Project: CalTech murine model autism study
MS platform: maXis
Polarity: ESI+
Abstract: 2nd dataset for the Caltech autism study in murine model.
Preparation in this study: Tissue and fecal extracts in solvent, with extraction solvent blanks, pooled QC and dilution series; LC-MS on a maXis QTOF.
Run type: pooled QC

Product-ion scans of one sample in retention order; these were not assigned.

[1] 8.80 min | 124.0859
#	mz	rel. int.
1	116.9716	6
2	124.0866	100

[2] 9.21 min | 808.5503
#	mz	rel. int.
1	111.0760	13
2	146.9697	11
3	155.0867	15
4	184.0792	11
5	191.9089	12
6	207.9983	27
7	279.1260	15
8	303.9576	13
9	323.7518	14
10	385.2790	19
11	417.3288	12
12	504.6565	12
13	505.4365	14
14	506.6707	12
15	605.5625	17
16	606.5646	18
17	627.5397	28
18	649.5104	31
19	650.5145	43
20	651.5149	13
21	667.4669	21
22	667.5283	100
23	668.5279	39
24	668.8253	12
25	777.5029	16
26	790.5084	27
27	804.5759	12
28	808.5469	82

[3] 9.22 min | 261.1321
#	mz	rel. int.
1	170.9975	51
2	215.1176	95
3	219.8879	68
4	221.1197	100
5	234.9285	57
6	247.1595	43
7	255.9105	59
8	259.1539	49

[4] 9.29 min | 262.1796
#	mz	rel. int.
1	143.0846	63
2	161.0968	93
3	175.1476	85
4	210.9667	63
5	221.1580	100
6	239.0058	78
7	251.8650	78
8	255.9022	74

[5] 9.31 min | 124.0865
#	mz	rel. int.
1	78.0345	7
2	124.0861	100

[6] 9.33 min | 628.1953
#	mz	rel. int.
1	76.0008	15
2	83.0845	16
3	97.1041	10
4	99.0798	9
5	149.1359	10
6	188.9527	12
7	223.0622	32
8	225.0386	14
9	225.0819	12
10	266.9966	9
11	269.0023	9
12	281.0523	15
13	284.8255	9
14	285.0029	19
15	286.0965	10
16	289.2460	9
17	299.0569	26
18	300.0700	11
19	355.0738	100
20	357.0731	19
21	371.1025	59
22	372.1075	16
23	374.0355	10
24	377.0878	10
25	407.0412	9
26	445.0898	9
27	445.1259	29
28	446.1352	16

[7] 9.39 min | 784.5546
#	mz	rel. int.
1	124.9939	4
2	184.0722	100
3	185.0782	4
4	208.0007	4
5	330.2749	5
6	605.5593	5
7	625.5209	5
8	643.5281	13
9	784.5522	11

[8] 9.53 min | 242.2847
#	mz	rel. int.
1	142.1620	68
2	162.9072	53
3	195.9649	50
4	197.1026	47
5	213.1456	55
6	218.0135	100
7	226.1114	58

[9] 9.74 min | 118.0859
#	mz	rel. int.
1	95.9550	8
2	118.0851	100

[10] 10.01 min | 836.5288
#	mz	rel. int.
1	79.0525	7
2	91.0525	8
3	111.0106	7
4	115.9638	7
5	129.0744	7
6	133.1024	10
7	184.0703	11
8	207.9906	8
9	231.2215	7
10	267.1825	7
11	311.2337	6
12	341.2964	6
13	354.2857	7
14	383.2566	7
15	385.2722	16
16	387.2789	8
17	463.9082	6
18	651.5387	59
19	652.5349	37
20	653.5441	14
21	654.5561	7
22	655.5680	39
23	656.5763	7
24	695.5027	100
25	696.5032	44
26	697.4962	9
27	834.5735	8
28	836.5347	87

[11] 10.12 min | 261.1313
#	mz	rel. int.
1	146.0499	10
2	150.0863	9
3	164.9737	10
4	177.8979	8
5	194.0823	8
6	201.0659	11
7	229.1920	7
8	230.8788	11
9	232.1735	7
10	261.1292	100

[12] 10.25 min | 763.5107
#	mz	rel. int.
1	121.1019	4
2	184.0733	100
3	185.0748	3
4	219.2093	6
5	280.2661	3
6	339.2869	3
7	354.2780	5
8	385.2805	5
9	577.5120	5
10	621.4852	54
11	621.5507	4
12	622.4930	36
13	623.4901	7
14	760.5858	10
15	763.5119	17

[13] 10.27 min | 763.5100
#	mz	rel. int.
1	137.1336	3
2	184.0736	100
3	185.0760	9
4	219.2110	3
5	237.2219	4
6	339.2886	4
7	354.2805	4
8	577.5184	4
9	579.5367	6
10	621.4868	62
11	622.4919	24
12	623.4952	8
13	760.5927	8
14	761.5833	7
15	763.5114	21

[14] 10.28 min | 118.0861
#	mz	rel. int.
1	116.9725	40
2	117.0703	12
3	117.9548	20
4	118.0849	100

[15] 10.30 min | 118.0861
#	mz	rel. int.
1	96.5141	8
2	118.0854	100

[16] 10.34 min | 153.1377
#	mz	rel. int.
1	112.0872	9
2	121.0725	8
3	124.0848	9
4	135.0913	6
5	136.0454	10
6	137.0851	6
7	153.1399	100

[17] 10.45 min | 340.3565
#	mz	rel. int.
1	80.9492	7
2	121.1014	9
3	135.0030	9
4	166.0633	6
5	169.0671	5
6	169.1599	11
7	176.9222	10
8	190.8946	8
9	270.2843	7
10	296.3285	5
11	299.0700	7
12	300.9197	8
13	321.3058	7
14	322.3211	6
15	335.8459	6
16	338.0988	6
17	338.2921	8
18	338.3029	8
19	338.3469	38
20	340.3576	100

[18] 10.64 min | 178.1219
#	mz	rel. int.
1	94.8976	7
2	101.0984	10
3	119.0492	12
4	135.9278	14
5	153.1353	7
6	171.9529	14
7	178.1239	100

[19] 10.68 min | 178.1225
#	mz	rel. int.
1	119.0484	12
2	120.0474	6
3	135.0550	8
4	136.1023	10
5	153.9325	4
6	171.9467	7
7	178.1238	100

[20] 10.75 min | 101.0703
#	mz	rel. int.
1	98.0110	11
2	101.0712	100

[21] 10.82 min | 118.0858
#	mz	rel. int.
1	117.1094	6
2	117.9566	18
3	118.0866	100

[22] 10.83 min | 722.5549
#	mz	rel. int.
1	86.0947	3
2	143.0880	2
3	146.9819	3
4	177.0908	3
5	184.0726	13
6	185.0723	2
7	191.0830	3
8	218.0358	2
9	220.0285	2
10	267.2666	2
11	361.2817	3
12	362.2477	3
13	397.1714	2
14	511.2609	2
15	537.2510	2
16	542.4944	2
17	543.4347	4
18	544.4415	3
19	567.2668	3
20	666.4765	3
21	667.4092	2
22	667.4482	4
23	667.4901	2
24	667.5286	2
25	668.4211	2
26	677.4429	2
27	720.5917	2
28	722.5558	100

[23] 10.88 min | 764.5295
#	mz	rel. int.
1	184.0731	100
2	577.5113	6
3	623.5043	31
4	624.5068	15
5	625.5154	3
6	760.5800	3
7	760.6154	5
8	761.5851	6
9	762.5977	30
10	764.5235	15

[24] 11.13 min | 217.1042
#	mz	rel. int.
1	135.0657	10
2	151.9365	9
3	160.0523	10
4	192.9653	5
5	201.0963	17
6	217.1024	100

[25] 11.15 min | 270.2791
#	mz	rel. int.
1	123.0805	13
2	137.0474	11
3	149.0713	16
4	189.1097	10
5	227.2568	9
6	228.1226	11
7	233.9620	6
8	235.2059	18
9	270.2765	100

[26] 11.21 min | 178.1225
#	mz	rel. int.
1	119.0480	32
2	120.0526	9
3	122.0863	11
4	134.0571	6
5	135.9216	9
6	145.1662	10
7	171.9545	6
8	178.1239	100

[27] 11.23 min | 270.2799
#	mz	rel. int.
1	135.0028	67
2	148.0207	100
3	157.9718	58
4	172.0849	70
5	193.0296	61
6	209.2102	67
7	227.1324	97
8	268.1056	45
9	268.2469	61

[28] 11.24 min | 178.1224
#	mz	rel. int.
1	91.0524	15
2	119.0411	5
3	161.0986	7
4	178.1240	100

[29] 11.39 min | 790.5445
#	mz	rel. int.
1	117.0917	5
2	120.9677	8
3	125.0004	4
4	164.0071	22
5	167.9775	4
6	184.0729	100
7	185.0770	5
8	226.0218	4
9	265.2537	4
10	341.3062	3
11	441.2372	3
12	605.5479	30
13	606.5547	12
14	625.5273	6
15	647.5036	19
16	648.5039	12
17	649.5239	17
18	650.5222	11
19	651.5348	9
20	652.5449	4
21	745.4808	9
22	746.4857	5
23	788.5197	50
24	788.6102	26
25	790.5393	19

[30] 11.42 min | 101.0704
#	mz	rel. int.
1	100.0747	13
2	100.1121	3
3	100.9955	8
4	101.0712	100
